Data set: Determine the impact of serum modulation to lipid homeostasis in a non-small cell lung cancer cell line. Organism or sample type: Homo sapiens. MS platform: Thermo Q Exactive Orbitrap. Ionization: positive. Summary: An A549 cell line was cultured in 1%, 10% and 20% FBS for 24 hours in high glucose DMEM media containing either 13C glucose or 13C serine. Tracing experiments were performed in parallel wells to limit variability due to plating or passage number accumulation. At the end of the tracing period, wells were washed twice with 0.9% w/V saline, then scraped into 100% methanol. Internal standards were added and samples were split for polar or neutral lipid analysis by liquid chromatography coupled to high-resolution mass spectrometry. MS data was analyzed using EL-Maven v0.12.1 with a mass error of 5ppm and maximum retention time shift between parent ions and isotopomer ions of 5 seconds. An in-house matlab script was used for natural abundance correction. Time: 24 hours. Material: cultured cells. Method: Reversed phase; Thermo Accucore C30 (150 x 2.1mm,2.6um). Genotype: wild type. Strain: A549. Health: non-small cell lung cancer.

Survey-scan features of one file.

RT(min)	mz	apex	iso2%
17.78	572.326	1.9e5	-
17.78	850.249	1.8e5	-
17.78	727.663	1.7e5	-
17.79	599.502	1.0e6	18
17.79	755.573	6.7e5	-
17.79	578.511	6.0e5	-
17.79	729.563	2.5e5	-
17.79	598.627	1.5e5	-
17.79	1000.284	1.5e5	-
17.79	417.728	1.4e5	-
17.80	722.540	6.4e5	-
17.80	714.541	4.5e5	-
17.80	556.172	1.4e5	-
17.80	773.538	1.2e5	-
17.80	399.250	1.1e5	-
17.81	577.125	4.8e5	-
17.81	603.515	4.3e5	-
17.81	725.656	3.5e5	-
17.81	915.625	2.5e5	-
17.81	724.652	2.3e5	-
17.81	714.523	2.2e5	-
17.81	804.489	1.8e5	-
17.81	454.336	1.7e5	-
17.81	583.537	1.4e5	-
17.82	615.177	3.2e5	-
17.82	757.580	3.2e5	-
17.82	728.559	2.8e5	-
17.82	696.474	2.3e5	-
17.82	917.631	2.3e5	-
17.82	833.239	1.7e5	-
17.82	489.054	1.2e5	-
17.83	774.582	8.1e5	-
17.83	779.600	5.3e5	-
17.83	627.534	5.2e5	-
17.83	630.544	5.1e5	36
17.83	912.553	3.1e5	-
17.83	890.572	3.1e5	-
17.83	586.548	3.0e5	-
17.83	590.561	2.0e5	-
17.83	501.381	2.0e5	-
17.83	584.541	1.9e5	-
17.83	606.525	1.4e5	-
17.84	778.597	5.9e5	-
17.84	780.605	4.4e5	-
17.84	913.619	2.9e5	-
17.84	783.612	2.6e5	-
17.84	825.550	2.3e5	-
17.84	805.322	2.3e5	-
17.84	578.126	1.9e5	-
17.84	240.109	1.9e5	-
17.84	579.123	1.7e5	-
17.84	585.544	1.5e5	-
17.85	780.587	9.7e5	-
17.85	775.566	8.8e5	76
17.85	580.528	8.2e5	-
17.85	616.462	6.8e5	-
17.85	582.535	2.9e5	-
17.85	887.561	2.6e5	-
17.85	577.517	2.6e5	-
17.85	756.577	2.4e5	-
17.85	915.647	2.4e5	-
17.85	788.293	2.3e5	-
17.85	813.512	2.2e5	-
17.85	281.050	2.1e5	-
17.85	778.534	1.9e5	-
17.85	909.546	1.7e5	-
17.85	704.210	1.3e5	-
17.86	355.069	7.5e5	-
17.86	778.573	5.9e5	-
17.86	779.579	5.8e5	-
17.86	776.589	5.1e5	-
17.86	727.537	3.4e5	-
17.86	588.555	3.0e5	-
17.86	415.126	3.0e5	-
17.86	724.526	1.7e5	-
17.87	793.586	3.4e5	-
17.88	807.570	9.1e5	-
17.88	704.558	8.2e5	-
17.88	908.237	5.9e5	-
17.88	740.559	2.9e5	-
17.88	810.499	2.7e5	-
17.88	913.640	2.4e5	-
17.88	916.651	1.8e5	-
17.88	912.638	1.4e5	-
17.89	341.108	5.9e5	-
17.89	793.534	2.1e5	-
17.89	812.555	2.0e5	-
17.89	463.129	1.9e5	-
17.89	917.654	1.7e5	-
17.89	910.630	1.6e5	-
17.89	803.605	1.6e5	-
17.89	712.488	1.2e5	-
17.89	1000.285	1.1e5	-
17.90	809.604	9.1e5	-
17.90	822.540	1.9e5	-
17.91	638.606	2.9e5	-
17.92	820.584	1.0e6	-
17.92	620.564	6.3e5	-
17.92	550.216	1.7e5	-
17.92	371.326	1.5e5	-
17.92	999.287	1.4e5	-
17.92	341.099	1.2e5	-
17.92	888.441	1.1e5	-
17.93	668.617	9.6e5	-
17.93	629.193	2.6e5	-
17.93	849.609	2.2e5	-
17.93	556.172	1.4e5	-
17.93	826.552	1.4e5	-
17.93	846.598	3.2e5	-
17.93	819.599	2.7e5	-
17.93	685.435	1.5e5	-
17.94	859.590	5.4e5	-
17.94	861.597	3.4e5	-
17.94	727.559	2.6e5	-
17.94	725.615	1.4e5	-
17.94	406.137	1.1e5	-
17.95	762.527	4.4e5	-
17.95	856.581	3.7e5	-
17.95	509.503	2.2e5	-
17.95	343.294	1.5e5	-
17.95	805.615	1.5e5	-
17.96	737.532	3.5e5	-
17.96	765.537	2.7e5	-
17.96	576.505	1.8e5	-
17.96	702.584	1.8e5	-
17.96	739.616	1.8e5	-
17.96	883.599	1.5e5	-
17.96	630.331	1.3e5	-
17.97	744.544	8.4e5	-
17.97	812.542	7.8e5	-
17.97	325.125	6.4e5	-
17.97	736.607	4.4e5	-
17.97	737.608	3.9e5	-
17.97	604.528	3.8e5	-
17.97	818.565	2.5e5	-
17.97	266.159	2.2e5	-
17.97	356.068	1.9e5	-
17.97	627.534	1.7e5	-
17.97	885.607	1.3e5	-
17.97	367.268	1.2e5	-
17.98	815.552	5.1e5	-
17.98	636.495	5.0e5	-
17.98	700.575	3.8e5	-
17.98	299.061	3.7e5	-
17.98	601.518	2.8e5	-
17.98	704.521	1.2e5	-
17.99	695.558	4.8e5	-
17.99	225.042	3.2e5	-
17.99	705.365	2.8e5	-
17.99	250.086	2.6e5	-
17.99	360.323	2.5e5	-
17.99	639.506	1.7e5	-
17.99	658.525	1.7e5	-
17.99	780.212	1.3e5	-
17.99	742.311	1.1e5	-
18.00	696.562	8.7e5	69
18.00	1341.588	6.6e5	-
18.00	712.525	3.2e5	-
18.00	701.333	1.4e5	-
18.00	641.512	1.2e5	-
18.01	682.289	8.5e5	-
18.01	720.364	6.1e5	-
18.01	764.519	3.8e5	-
18.01	544.456	1.8e5	-
18.01	509.474	1.7e5	-
18.01	998.287	1.5e5	-
18.02	694.555	8.8e5	-
18.02	801.640	6.0e5	-
18.02	763.623	5.5e5	30
18.02	419.315	2.0e5	-
18.02	924.268	1.4e5	-
18.03	867.638	6.5e5	34
18.03	379.237	4.9e5	-
18.03	698.511	4.6e5	-
18.03	701.578	2.1e5	-
18.03	368.388	2.1e5	-
18.03	610.518	1.8e5	-
18.03	1036.261	1.6e5	-
18.03	972.248	1.6e5	-
18.03	1100.274	1.4e5	-
18.04	699.572	3.0e5	-
18.04	801.619	2.8e5	-
18.04	607.507	2.6e5	-
18.04	824.638	2.5e5	-
18.04	481.443	2.5e5	-
18.04	779.539	2.4e5	-
18.04	778.535	2.1e5	-
18.04	848.270	1.9e5	-
18.04	859.329	1.7e5	-
18.04	844.223	1.5e5	-
18.04	716.200	1.3e5	-
18.04	538.162	1.3e5	-
18.04	672.540	1.2e5	-
18.05	773.519	9.7e5	-
18.05	261.087	7.5e5	-
18.05	404.388	4.1e5	-
18.05	659.534	3.8e5	-
18.05	594.160	2.8e5	-
18.05	704.211	1.5e5	-
18.05	315.195	1.4e5	-
18.05	531.407	1.1e5	-
18.06	232.075	2.1e5	-
18.06	804.629	1.9e5	-
18.06	411.382	1.6e5	-
18.06	299.200	1.5e5	-
18.06	355.367	1.4e5	-
18.07	701.521	1.6e5	-
18.07	799.613	1.4e5	-
18.08	799.533	3.8e5	-
18.08	722.578	3.1e5	-
18.08	805.631	2.5e5	-
18.08	623.309	2.5e5	-
18.08	724.585	2.1e5	-
18.08	285.184	1.9e5	-
18.08	792.490	1.8e5	-
18.09	797.572	7.7e5	-
18.09	821.613	6.1e5	-
18.09	796.524	5.4e5	-
18.09	388.393	1.3e5	-
18.10	803.625	3.2e5	-
18.10	271.168	2.4e5	-
18.10	712.337	2.0e5	-
18.10	807.637	1.9e5	-
18.10	726.592	1.7e5	-
18.11	781.614	9.7e5	83
18.11	832.582	9.0e5	-
18.11	1339.778	4.0e5	-
18.11	445.119	2.3e5	-
18.11	672.183	1.9e5	-
18.11	703.213	1.9e5	-
18.11	725.588	1.7e5	-
18.11	468.389	1.2e5	-
18.12	738.541	5.8e5	-
18.12	670.186	4.0e5	-
18.12	464.212	3.8e5	-
18.12	805.593	2.0e5	-
18.12	888.442	1.4e5	-
18.12	495.265	7.9e5	-
18.12	556.405	3.6e5	-
18.12	744.580	3.5e5	-
18.12	439.202	2.5e5	-
18.12	251.046	2.1e5	-
18.12	572.327	2.0e5	-
18.13	701.409	8.6e5	-
18.13	982.615	6.6e5	26
18.13	736.542	4.5e5	-
18.13	646.581	4.5e5	-
18.13	1370.955	4.2e5	57
18.13	911.282	3.9e5	-
18.13	1001.789	3.6e5	-
18.13	819.570	2.8e5	-
18.13	1347.880	2.6e5	-
18.13	630.191	1.9e5	-
18.13	791.551	1.9e5	-
18.13	383.140	1.9e5	-
18.13	765.537	1.3e5	-
18.14	835.621	1.0e6	-
18.14	671.187	2.5e5	-
18.14	722.526	1.6e5	-
18.14	704.212	1.3e5	-
18.15	721.506	5.4e5	-
18.15	802.603	3.5e5	-
18.15	731.492	2.3e5	-
18.15	667.448	1.6e5	-
18.15	577.125	1.6e5	-
18.16	699.582	6.6e5	-
18.16	703.595	5.7e5	-
18.16	821.576	5.1e5	-
18.16	702.411	4.9e5	-
18.16	779.581	4.6e5	-
18.16	1000.786	4.3e5	-
18.16	762.621	3.4e5	-
18.16	726.462	2.7e5	-
18.16	748.559	2.7e5	-
18.16	909.615	2.7e5	-
18.16	745.583	2.6e5	-
18.16	906.606	2.2e5	-
18.16	650.643	2.0e5	-
18.16	694.495	1.9e5	-
18.16	804.529	1.9e5	-
18.16	538.162	1.8e5	-
18.16	804.490	1.4e5	-
18.16	587.273	1.4e5	-
18.17	814.573	9.2e5	-
18.17	777.575	6.7e5	-
18.17	739.539	6.6e5	-
18.17	702.592	5.8e5	-
18.17	791.529	5.0e5	-
18.17	818.567	4.7e5	-
18.17	796.568	3.8e5	-
18.17	760.219	3.5e5	-
18.17	891.647	2.1e5	-
18.17	834.237	1.1e5	-
18.18	698.579	9.1e5	-
18.18	736.527	8.2e5	-
18.18	700.585	6.5e5	-
18.18	776.572	4.9e5	-
18.18	521.503	2.9e5	-
18.18	322.077	1.7e5	-
18.19	628.528	3.8e5	-
18.19	810.502	3.2e5	-
18.19	397.146	2.3e5	-
18.19	389.111	2.1e5	-
18.19	563.503	1.5e5	-
18.19	505.508	1.2e5	-
18.19	851.250	1.2e5	-
18.20	701.589	7.5e5	-
18.20	568.534	3.6e5	-
18.20	714.541	3.6e5	-
18.20	610.613	3.0e5	-
18.20	589.518	2.0e5	-
18.20	672.540	1.3e5	-
18.21	580.602	4.6e5	-
18.21	835.591	4.1e5	-
18.21	563.576	2.5e5	-
18.21	592.528	1.9e5	-
18.22	678.525	3.2e5	-
18.22	683.541	1.5e5	-
18.22	267.171	1.2e5	-
18.23	785.626	5.4e5	-
18.23	889.641	2.5e5	-
18.23	851.624	2.5e5	-
18.23	888.637	1.6e5	-
18.23	849.290	1.3e5	-
18.23	687.556	1.0e5	-
18.24	891.300	7.0e5	-
18.24	372.100	1.9e5	-
18.24	1386.971	1.3e5	-
18.25	750.524	9.5e5	-
18.25	677.521	7.6e5	-
18.25	874.274	2.5e5	-
18.25	696.493	2.3e5	-
18.25	769.494	2.1e5	-
18.25	1157.010	2.1e5	46
18.25	600.468	1.3e5	-
18.25	373.097	1.2e5	-
18.25	419.315	1.2e5	-
18.25	533.493	1.0e5	-
18.26	886.631	2.7e5	-
18.26	833.240	1.7e5	-
18.26	1036.261	1.2e5	-
18.26	299.200	1.2e5	-
18.26	616.528	1.1e5	-
18.26	765.492	1.1e5	-
18.27	364.260	5.2e5	-
18.27	361.273	4.1e5	-
18.27	771.499	2.4e5	-
18.27	371.326	2.1e5	-
18.27	594.544	1.9e5	-
18.27	962.625	1.4e5	-
18.27	714.565	1.3e5	-
18.27	338.144	1.3e5	-
18.28	762.483	3.3e5	-
18.28	364.283	3.1e5	-
18.28	805.621	2.7e5	-
18.28	613.518	2.2e5	-
18.28	266.283	1.7e5	-
18.28	592.538	1.6e5	-
18.28	828.659	1.5e5	-
18.28	972.248	1.2e5	-
18.28	780.211	1.2e5	-
18.29	484.281	5.1e5	-
18.29	776.519	1.5e5	-
18.29	1072.306	1.4e5	-
18.29	330.278	1.3e5	-
18.29	254.160	1.1e5	-
18.30	768.491	4.6e5	-
18.30	848.613	2.8e5	-
18.30	487.292	2.6e5	-
18.30	966.317	2.5e5	73
18.30	762.544	2.4e5	-
18.30	723.661	2.4e5	-
18.30	733.623	1.6e5	-
18.30	336.310	1.2e5	-
18.30	522.506	1.1e5	-
18.30	509.474	1.1e5	-
18.31	861.667	3.4e5	-
18.31	731.618	3.4e5	-
18.31	764.555	2.3e5	-
18.31	390.276	1.9e5	-
18.31	285.184	1.2e5	-
18.32	940.680	4.2e5	-
18.32	343.295	1.4e5	-
18.32	342.107	1.4e5	-
18.32	998.289	1.3e5	-
18.32	777.232	1.2e5	-
18.32	609.523	6.6e5	-
18.32	587.550	3.4e5	-
18.32	761.219	2.2e5	-
18.32	281.050	2.0e5	-
18.32	852.628	1.4e5	-
18.33	727.602	1.0e6	-
18.33	719.605	8.5e5	-
18.33	775.534	8.4e5	17
18.33	790.572	7.2e5	-
18.33	816.587	6.5e5	-
18.33	740.556	4.6e5	-
18.33	731.577	4.5e5	-
18.33	612.533	3.6e5	-
18.33	858.596	2.0e5	-
